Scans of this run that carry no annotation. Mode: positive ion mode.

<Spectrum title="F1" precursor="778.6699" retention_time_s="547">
<MZ>778.660 761.633 743.620 725.607 663.628 663.605 491.341 489.327 473.330 461.293 387.288 237.044 221.048 100.113</MZ>
<height>1.000 0.083 0.521 0.040 0.043 0.018 0.038 0.021 0.156 0.032 0.018 0.035 0.113 0.040</height>
</Spectrum>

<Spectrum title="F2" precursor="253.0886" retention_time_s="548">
<MZ>253.089 195.037 134.979 116.969 59.063</MZ>
<height>0.107 1.000 0.060 0.759 0.479</height>
</Spectrum>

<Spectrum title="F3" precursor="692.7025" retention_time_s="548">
<MZ>692.701 675.473 621.587 577.517 59.063</MZ>
<height>1.000 0.032 0.022 0.691 0.132</height>
</Spectrum>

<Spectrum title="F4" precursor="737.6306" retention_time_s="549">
<MZ>737.634 720.595 720.568 720.522 702.599 702.566 685.683 684.567 677.535 439.383 433.247 432.274 431.301 431.279 337.245 184.079 180.002 178.999 59.062</MZ>
<height>1.000 0.058 0.022 0.011 0.030 0.129 0.007 0.029 0.054 0.023 0.006 0.023 0.017 0.046 0.020 0.015 0.052 0.080 0.116</height>
</Spectrum>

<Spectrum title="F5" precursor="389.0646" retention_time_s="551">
<MZ>389.063 371.054 195.036 134.978 116.968</MZ>
<height>0.060 0.212 1.000 0.038 0.271</height>
</Spectrum>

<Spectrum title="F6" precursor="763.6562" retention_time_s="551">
<MZ>746.621 746.566 746.533 664.668 646.636 578.538 578.508 339.288 310.310 187.079 186.079 185.076 184.073 59.063</MZ>
<height>0.051 0.410 0.051 0.064 0.079 0.111 0.089 0.365 0.358 0.051 0.055 0.266 1.000 0.208</height>
</Spectrum>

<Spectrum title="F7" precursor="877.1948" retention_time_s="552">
<MZ>877.195 874.707 873.711 872.701 859.698 859.650 858.693 841.720 836.622 835.618 822.608 821.594 697.615 692.657 692.625 691.643 689.639 675.631 608.457 590.442 186.075 185.075 184.072</MZ>
<height>0.414 0.100 0.617 1.000 0.446 0.031 0.575 0.033 0.075 0.078 0.055 0.067 0.062 0.056 0.032 0.202 0.101 0.034 0.030 0.032 0.071 0.095 0.570</height>
</Spectrum>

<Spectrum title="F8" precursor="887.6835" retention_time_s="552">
<MZ>884.708 880.669 879.737 878.717 873.713 870.728 835.619 829.700 821.588 788.615 725.722 724.719 711.618 707.710 706.706 697.624 690.647 675.634 616.506 615.490 600.506 590.477 588.484 587.447 576.507 574.482 195.035 184.072</MZ>
<height>0.063 1.000 0.138 0.121 0.124 0.294 0.181 0.071 0.112 0.072 0.841 0.137 0.065 0.572 0.135 0.075 0.135 0.068 0.096 0.080 0.085 0.064 0.109 0.071 0.083 0.068 0.102 0.158</height>
</Spectrum>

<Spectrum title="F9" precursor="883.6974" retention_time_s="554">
<MZ>883.699 873.704 872.708 835.618 711.626 184.074</MZ>
<height>0.171 0.053 1.000 0.123 0.076 0.113</height>
</Spectrum>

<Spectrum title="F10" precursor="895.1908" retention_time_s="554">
<MZ>895.192 873.710 872.714 836.620 835.617 712.629 711.625 690.647 689.644 467.253 146.981</MZ>
<height>0.491 0.036 0.031 0.567 1.000 0.322 0.771 0.087 0.254 0.032 0.144</height>
</Spectrum>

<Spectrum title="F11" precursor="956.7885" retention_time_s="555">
<MZ>956.785 898.724 896.693 184.073</MZ>
<height>0.321 1.000 0.048 0.071</height>
</Spectrum>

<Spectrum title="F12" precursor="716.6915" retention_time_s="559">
<MZ>716.690 59.063</MZ>
<height>1.000 0.377</height>
</Spectrum>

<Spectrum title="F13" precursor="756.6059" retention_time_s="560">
<MZ>756.601 738.622 697.481 696.580 636.527 615.552 576.560 573.482 416.310 397.297 355.259 339.290 337.241 264.268 184.076 100.113</MZ>
<height>1.000 0.057 0.012 0.289 0.013 0.010 0.018 0.011 0.010 0.021 0.012 0.010 0.169 0.019 0.010 0.020</height>
</Spectrum>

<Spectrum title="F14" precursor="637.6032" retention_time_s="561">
<MZ>637.598 635.621 619.657 369.392 368.387 287.312 286.309 269.304 268.300</MZ>
<height>0.386 0.036 1.000 0.188 0.123 0.071 0.093 0.357 0.408</height>
</Spectrum>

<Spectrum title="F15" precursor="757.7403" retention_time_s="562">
<MZ>757.743 739.641 739.607 722.576 697.582 697.525 675.589 574.496 338.245 337.247 184.076 100.113 83.089</MZ>
<height>1.000 0.029 0.023 0.011 0.098 0.017 0.183 0.010 0.033 0.023 0.016 0.316 0.017</height>
</Spectrum>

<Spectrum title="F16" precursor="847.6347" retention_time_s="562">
<MZ>830.701 789.619 662.615 661.608 195.036 185.076 184.074</MZ>
<height>0.047 0.130 1.000 0.086 0.250 0.122 0.775</height>
</Spectrum>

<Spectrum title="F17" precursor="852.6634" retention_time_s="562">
<MZ>852.658 810.598 793.612 711.619 658.646 577.519 563.500 561.485 551.497 535.468 466.330 195.037 116.968</MZ>
<height>1.000 0.026 0.021 0.022 0.055 0.059 0.019 0.039 0.019 0.022 0.027 0.604 0.020</height>
</Spectrum>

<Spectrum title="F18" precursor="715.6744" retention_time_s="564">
<MZ>697.590 663.612 600.492 577.495 523.097 341.307 339.295 59.061</MZ>
<height>0.249 0.485 0.461 0.113 0.430 1.000 0.173 0.951</height>
</Spectrum>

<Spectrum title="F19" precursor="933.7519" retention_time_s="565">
<MZ>911.680 895.695 894.689 875.717 874.716 184.073 59.063</MZ>
<height>0.030 0.035 0.054 1.000 0.149 0.064 0.124</height>
</Spectrum>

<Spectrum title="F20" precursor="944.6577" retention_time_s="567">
<MZ>927.645 909.799 909.623 886.724 873.713 845.695 799.668 625.469 601.516 599.504 597.438 569.333 553.303 483.386 471.225 427.250 389.143 359.318 341.305 267.272 184.075</MZ>
<height>0.163 0.048 0.075 0.613 0.041 0.039 0.048 0.121 0.036 0.037 0.054 1.000 0.181 0.264 0.106 0.070 0.050 0.395 0.216 0.031 0.051</height>
</Spectrum>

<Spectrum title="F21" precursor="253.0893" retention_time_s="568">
<MZ>253.090 195.037 134.979 116.969 59.063</MZ>
<height>0.092 1.000 0.067 0.723 0.471</height>
</Spectrum>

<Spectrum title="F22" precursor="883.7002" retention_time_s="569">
<MZ>883.708 873.713 872.709 835.619 711.624 689.625 184.073</MZ>
<height>0.408 0.054 1.000 0.136 0.070 0.040 0.109</height>
</Spectrum>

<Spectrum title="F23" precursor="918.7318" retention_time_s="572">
<MZ>901.784 883.774 865.762 860.703 831.584 775.670 629.547 619.525 618.513 603.534 601.516 599.507 575.504 573.489</MZ>
<height>0.117 1.000 0.078 0.077 0.082 0.035 0.033 0.088 0.039 0.402 0.903 0.039 0.068 0.072</height>
</Spectrum>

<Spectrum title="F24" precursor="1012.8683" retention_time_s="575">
<MZ>1009.612 995.866 994.853 977.856 872.703 818.615 640.617 612.590 594.581 577.515 576.573 569.511 551.503 429.320 427.305 411.315 409.294 401.290 391.285 383.280 373.271 313.275 267.268 265.253 239.238</MZ>
<height>0.036 0.265 0.616 0.326 0.036 0.223 0.034 0.568 0.315 0.043 0.039 0.062 0.172 0.131 1.000 0.033 0.110 0.250 0.110 0.085 0.091 0.150 0.031 0.109 0.064</height>
</Spectrum>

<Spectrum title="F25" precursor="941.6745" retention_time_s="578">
<MZ>941.680 906.805 604.548 195.036 116.969</MZ>
<height>0.926 0.047 0.057 1.000 0.043</height>
</Spectrum>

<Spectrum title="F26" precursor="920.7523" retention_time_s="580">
<MZ>920.751 903.806 885.786 775.666 774.660 764.631 757.634 735.635 733.621 603.532 601.520 591.499 575.499 573.488 509.383 507.373 505.419 503.411 501.395 493.388 491.372 481.353 477.394 475.375 467.370 465.357 463.374 262.229</MZ>
<height>1.000 0.013 0.032 0.053 0.013 0.020 0.026 0.025 0.014 0.106 0.042 0.014 0.124 0.044 0.012 0.040 0.014 0.022 0.017 0.058 0.061 0.012 0.021 0.018 0.019 0.052 0.014 0.012</height>
</Spectrum>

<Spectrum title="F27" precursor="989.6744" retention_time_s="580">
<MZ>989.671 795.643 217.015</MZ>
<height>0.301 1.000 0.041</height>
</Spectrum>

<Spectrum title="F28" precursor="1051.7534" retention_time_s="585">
<MZ>1051.739 1046.904 1034.893 1033.878 1028.888 1016.882 857.741 857.711 635.629 632.636 617.598 616.600 264.267 253.089 195.036 59.063</MZ>
<height>0.087 0.053 0.094 1.000 0.036 0.160 0.081 0.051 0.048 0.033 0.056 0.040 0.031 0.876 0.201 0.047</height>
</Spectrum>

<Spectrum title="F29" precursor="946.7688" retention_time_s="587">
<MZ>946.769 911.804 888.728 801.683 800.671 790.652 789.642 783.648 771.613 761.652 746.625 744.625 677.558 603.529 601.517 600.510 599.501 533.419 507.368 505.425 503.409 502.403 501.395 493.388 491.372 465.394 339.292 262.230</MZ>
<height>1.000 0.011 0.024 0.086 0.022 0.060 0.023 0.061 0.014 0.058 0.013 0.010 0.022 0.027 0.190 0.015 0.025 0.012 0.017 0.028 0.050 0.010 0.042 0.095 0.101 0.018 0.011 0.019</height>
</Spectrum>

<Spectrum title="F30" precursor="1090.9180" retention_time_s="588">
<MZ>1090.911 1072.907 646.612 628.601 427.305</MZ>
<height>0.673 1.000 0.174 0.136 0.039</height>
</Spectrum>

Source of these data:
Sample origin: Mus musculus
Study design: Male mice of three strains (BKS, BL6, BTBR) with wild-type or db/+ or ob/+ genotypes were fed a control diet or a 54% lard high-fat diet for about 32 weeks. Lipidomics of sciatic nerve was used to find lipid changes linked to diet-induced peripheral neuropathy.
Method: QTOF positive mode
Genotype: ob/+ heterozygote
Treatment: control diet
Material: sciatic nerve
Strain: BTBR
Time: 36 weeks of age
Title: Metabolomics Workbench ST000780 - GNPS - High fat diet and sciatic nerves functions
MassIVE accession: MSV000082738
